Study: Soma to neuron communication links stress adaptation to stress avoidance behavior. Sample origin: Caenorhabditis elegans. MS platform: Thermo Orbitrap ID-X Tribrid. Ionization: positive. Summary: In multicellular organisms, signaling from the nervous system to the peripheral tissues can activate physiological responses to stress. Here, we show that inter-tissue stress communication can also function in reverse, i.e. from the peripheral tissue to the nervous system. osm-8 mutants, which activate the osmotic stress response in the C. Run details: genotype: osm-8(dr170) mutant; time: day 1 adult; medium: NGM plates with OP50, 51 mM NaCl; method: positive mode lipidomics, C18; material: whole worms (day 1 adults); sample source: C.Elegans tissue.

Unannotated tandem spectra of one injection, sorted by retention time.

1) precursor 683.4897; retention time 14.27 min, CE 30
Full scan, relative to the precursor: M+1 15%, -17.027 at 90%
497.273 100
610.401 91
554.337 91
553.337 71
498.275 68
609.398 45
496.269 44
666.462 40
552.331 21
441.211 12
665.467 11
440.207 8
442.209 6
608.397 6
638.619 6
130.882 4
135.146 4

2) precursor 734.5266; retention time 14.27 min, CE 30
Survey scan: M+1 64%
550.351 100
124.041 93

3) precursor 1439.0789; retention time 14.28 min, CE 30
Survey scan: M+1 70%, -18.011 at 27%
184.073 100
728.591 14
579.526 14
1428.825 14
930.205 13
214.248 13
180.785 13
196.247 12
262.712 11

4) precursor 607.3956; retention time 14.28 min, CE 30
495.265 100
439.203 39
551.328 27
383.141 10
496.269 8
607.391 4
552.331 3
440.207 3

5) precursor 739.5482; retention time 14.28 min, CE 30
250.253 100
615.556 70
164.008 55
739.541 46
348.259 36
342.016 28
380.318 27
247.805 27
569.038 27

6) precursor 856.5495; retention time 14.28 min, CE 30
739.500 100
174.820 80

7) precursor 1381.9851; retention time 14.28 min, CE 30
577.518 100
578.523 60
240.044 5

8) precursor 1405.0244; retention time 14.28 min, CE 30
570.548 100
571.554 93
915.190 29
1131.853 28
604.704 28
496.941 27
381.775 26

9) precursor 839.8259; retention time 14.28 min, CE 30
184.073 100
185.077 15
181.653 5
354.799 5

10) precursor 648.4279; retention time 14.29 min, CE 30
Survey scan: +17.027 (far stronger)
151.315 100
247.081 97
563.203 97

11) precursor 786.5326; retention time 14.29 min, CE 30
184.073 100
124.087 4
86.096 2

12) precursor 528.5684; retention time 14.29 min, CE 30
60.235 100
393.505 96
112.544 91
140.814 90

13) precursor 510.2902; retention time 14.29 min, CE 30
413.980 100
160.779 93
211.371 91

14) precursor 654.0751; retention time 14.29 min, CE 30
88.395 100
78.898 91
213.306 85
173.224 82
93.571 80

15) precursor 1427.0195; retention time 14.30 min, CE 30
553.545 100
184.071 95
378.758 81

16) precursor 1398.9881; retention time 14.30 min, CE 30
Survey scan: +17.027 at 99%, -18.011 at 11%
1134.011 100
559.395 86
742.083 82
147.072 79
264.232 74
445.129 72

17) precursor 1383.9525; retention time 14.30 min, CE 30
607.396 100
551.328 91
663.461 87
1348.238 75
495.271 68
295.935 53

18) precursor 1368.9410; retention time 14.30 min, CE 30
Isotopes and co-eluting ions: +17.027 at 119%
607.390 100
495.267 63
551.330 63
663.454 58
830.302 26
608.391 23
1029.593 21
196.201 21
948.250 21
256.937 18
370.369 18

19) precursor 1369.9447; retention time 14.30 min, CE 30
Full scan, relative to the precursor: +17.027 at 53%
607.391 100
663.454 86
551.329 86
495.267 51
608.398 5
439.202 4
551.221 4
731.846 2
663.310 2

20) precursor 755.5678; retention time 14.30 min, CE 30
614.554 100
375.663 62
88.112 61
368.772 52
543.541 49
236.896 49

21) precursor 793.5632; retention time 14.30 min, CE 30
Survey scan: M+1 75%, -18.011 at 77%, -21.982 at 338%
132.138 100
131.118 97
184.074 7
164.009 6

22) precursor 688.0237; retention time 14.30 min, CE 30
325.273 100
89.059 88
133.084 48
292.099 41

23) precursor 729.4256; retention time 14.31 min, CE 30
88.112 100
588.542 94
427.252 92
587.541 80
97.102 75
83.086 73
111.117 65
167.107 56
276.876 56

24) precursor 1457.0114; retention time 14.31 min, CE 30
177.949 100
838.438 90
251.989 84
893.116 82
329.843 80
768.127 80
179.943 74

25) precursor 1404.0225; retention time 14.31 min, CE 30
570.547 100
340.324 79
876.625 61
685.150 52

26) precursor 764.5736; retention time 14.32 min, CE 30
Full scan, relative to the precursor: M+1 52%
102.128 100

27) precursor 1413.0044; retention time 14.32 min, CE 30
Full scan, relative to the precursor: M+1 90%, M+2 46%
212.836 100
952.257 99
811.739 96
484.149 93
577.975 85

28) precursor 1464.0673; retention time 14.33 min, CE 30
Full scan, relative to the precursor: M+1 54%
184.074 100
1075.577 59
593.015 56
153.074 55
745.762 52
418.896 50

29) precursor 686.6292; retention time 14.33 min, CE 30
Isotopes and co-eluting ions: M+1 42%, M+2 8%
113.060 100
173.081 53
85.065 25

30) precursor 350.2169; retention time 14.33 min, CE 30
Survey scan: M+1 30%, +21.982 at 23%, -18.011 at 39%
67.365 100
108.558 94
147.361 94
136.752 93
105.896 93
85.341 92
141.495 90

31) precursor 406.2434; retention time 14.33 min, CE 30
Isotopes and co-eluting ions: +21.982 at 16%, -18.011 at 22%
50.530 100
298.594 100
69.705 89
84.236 89
211.843 85
82.110 85
53.185 82

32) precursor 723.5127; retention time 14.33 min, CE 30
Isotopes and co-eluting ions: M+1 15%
553.337 100
257.100 85
496.276 81
171.063 65

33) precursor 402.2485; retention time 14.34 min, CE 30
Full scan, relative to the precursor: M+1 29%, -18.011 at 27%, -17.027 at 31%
88.112 100
102.127 94
109.101 55
161.926 55
107.909 51

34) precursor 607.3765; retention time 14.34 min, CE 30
496.269 100
495.266 39
440.206 32
552.332 31
439.203 21
384.145 8
383.143 7
551.335 5
497.276 4
496.200 2

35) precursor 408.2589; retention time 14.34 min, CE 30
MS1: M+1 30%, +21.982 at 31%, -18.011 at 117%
83.163 100
75.965 98
55.764 94
53.652 82
139.089 80

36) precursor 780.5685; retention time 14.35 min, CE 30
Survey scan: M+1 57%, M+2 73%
118.122 100
86.096 3
140.068 2

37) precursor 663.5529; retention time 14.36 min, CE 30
495.265 100
551.328 57
439.203 26
607.391 22
496.269 13
552.331 8
383.141 4
608.394 4
440.207 3

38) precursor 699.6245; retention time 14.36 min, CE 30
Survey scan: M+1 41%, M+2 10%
228.455 100
637.116 89
210.286 88
157.718 86

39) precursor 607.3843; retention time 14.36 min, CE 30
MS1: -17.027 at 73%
495.266 100
439.203 39
551.329 25
383.141 9
607.392 5
496.271 3

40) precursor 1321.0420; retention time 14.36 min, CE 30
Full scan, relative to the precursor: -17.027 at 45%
448.650 100
267.300 92
853.083 91
486.984 89

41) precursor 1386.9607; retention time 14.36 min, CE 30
176.992 100
881.916 84
167.596 74

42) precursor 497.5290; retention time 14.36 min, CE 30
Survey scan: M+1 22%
59.060 100
225.783 76
235.656 73
197.579 69

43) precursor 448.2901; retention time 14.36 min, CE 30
88.112 100
97.064 19
59.060 16
95.086 15

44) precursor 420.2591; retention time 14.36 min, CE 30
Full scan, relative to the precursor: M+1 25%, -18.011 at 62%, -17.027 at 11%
113.060 100
117.960 86
298.541 80
76.209 73
224.857 69

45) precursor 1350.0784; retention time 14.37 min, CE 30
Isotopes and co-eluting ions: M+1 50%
686.442 100
685.442 43

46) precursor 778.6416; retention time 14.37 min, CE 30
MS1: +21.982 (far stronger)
184.073 100
185.076 31
186.078 28
116.143 11
538.053 7
606.654 6
116.107 6

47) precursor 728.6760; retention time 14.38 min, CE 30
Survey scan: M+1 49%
88.112 100
587.543 4
93.219 4
355.010 3
78.816 3

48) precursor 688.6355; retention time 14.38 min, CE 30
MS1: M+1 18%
133.087 100
89.060 98
113.060 50
325.270 35
111.920 35
149.004 33

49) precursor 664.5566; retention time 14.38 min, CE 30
496.269 100
552.332 62
495.266 43
664.566 30
608.394 29
440.206 22
551.328 17
439.203 14
497.273 7
553.334 5
383.141 3
384.143 3
607.391 3
609.400 3

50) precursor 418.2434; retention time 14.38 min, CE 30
88.112 100
228.305 31
323.181 28
65.528 28
63.382 27
123.102 26
152.453 25
120.578 24

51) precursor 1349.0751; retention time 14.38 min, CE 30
686.442 100
685.439 71
1215.991 48
281.238 46
141.017 44
550.783 44
210.024 41

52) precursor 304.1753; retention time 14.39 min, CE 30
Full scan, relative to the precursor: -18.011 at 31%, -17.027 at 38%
175.614 100
190.679 100
253.039 99
60.363 97
55.248 94
120.533 88

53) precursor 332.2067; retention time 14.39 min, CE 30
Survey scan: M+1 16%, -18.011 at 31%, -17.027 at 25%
88.112 100
130.832 77
76.757 73
224.709 73
65.404 69
186.011 64

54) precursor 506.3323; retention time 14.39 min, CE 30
88.112 100
379.787 37
116.121 35
115.075 34
236.951 33
99.044 32
207.796 32
332.223 28
61.888 28
105.862 27

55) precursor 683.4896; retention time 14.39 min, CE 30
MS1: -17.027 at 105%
294.313 100
169.051 95
71.966 94
208.971 92
259.225 88

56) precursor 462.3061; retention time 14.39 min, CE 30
88.112 100
102.128 71
99.044 55
453.532 44
360.912 44
206.172 40
420.495 39
218.844 39
447.278 38
204.793 38
60.908 38

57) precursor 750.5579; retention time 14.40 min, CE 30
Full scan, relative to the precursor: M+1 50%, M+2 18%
88.112 100

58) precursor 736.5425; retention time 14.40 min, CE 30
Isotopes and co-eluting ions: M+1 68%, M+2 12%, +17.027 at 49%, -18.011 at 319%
164.009 100
720.372 99
139.860 96
589.190 92
123.080 91
179.971 90
226.788 89
86.877 88
222.147 86
301.819 85
82.957 85
235.962 85
329.661 84
78.038 84
81.038 83
95.963 83
456.679 83
356.302 81

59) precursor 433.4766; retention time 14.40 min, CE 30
97.101 100
88.112 89
59.061 87
57.070 84
111.117 82
69.070 63
83.085 59
69.004 52
102.127 51
429.832 50
71.086 48
194.831 44

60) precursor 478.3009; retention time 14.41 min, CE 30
88.112 100
99.044 7
59.060 7
65.511 6
111.619 6
65.607 6
58.417 6
117.381 6
197.660 6

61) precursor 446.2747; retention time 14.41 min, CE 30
88.112 100
427.010 26
139.079 22
86.937 21

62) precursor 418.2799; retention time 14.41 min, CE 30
88.112 100
102.128 49
74.096 40
59.060 39

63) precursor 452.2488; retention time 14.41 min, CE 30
239.149 100
133.086 69
303.744 56
177.113 54
157.063 51
185.948 50

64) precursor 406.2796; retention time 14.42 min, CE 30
88.112 100
51.894 85
293.092 66
403.031 66
258.236 62
213.146 59

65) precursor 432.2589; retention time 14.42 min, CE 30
88.112 100
59.060 20
113.873 20
119.085 18

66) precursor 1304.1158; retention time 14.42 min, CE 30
664.553 100
663.562 47
1131.195 38
964.699 38
267.882 34
422.366 31

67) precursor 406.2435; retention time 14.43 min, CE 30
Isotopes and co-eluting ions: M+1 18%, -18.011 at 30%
88.112 100
59.060 40
368.688 35
381.337 29

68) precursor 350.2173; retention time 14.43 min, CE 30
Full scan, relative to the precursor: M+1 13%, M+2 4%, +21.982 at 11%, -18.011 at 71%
70.544 100
87.031 100
302.452 99
95.891 96
81.169 93
192.662 88
80.146 86

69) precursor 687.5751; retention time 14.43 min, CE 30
297.243 100
113.060 91
241.287 46
88.112 45
89.059 32

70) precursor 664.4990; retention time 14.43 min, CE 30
496.269 100
552.332 63
495.266 45
608.393 24
440.206 22
551.328 17
439.204 15
607.387 4
384.145 3
497.273 3
383.142 3
496.363 3
496.175 3
553.337 3
495.358 2

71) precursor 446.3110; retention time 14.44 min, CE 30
88.112 100
102.128 33
148.116 24
79.389 24
100.186 23
68.544 23
53.733 22
160.347 21

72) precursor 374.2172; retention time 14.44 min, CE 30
88.112 100
172.161 40
74.097 38
101.038 36
68.026 36
109.001 34

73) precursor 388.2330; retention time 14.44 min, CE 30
88.112 100
58.470 17
172.693 17
240.642 16
102.128 15
150.115 13

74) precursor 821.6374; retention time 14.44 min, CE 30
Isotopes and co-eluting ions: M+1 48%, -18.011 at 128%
146.982 100
639.535 75
763.537 42
184.074 37
577.551 35
102.055 35
103.039 31
190.896 25
268.961 24
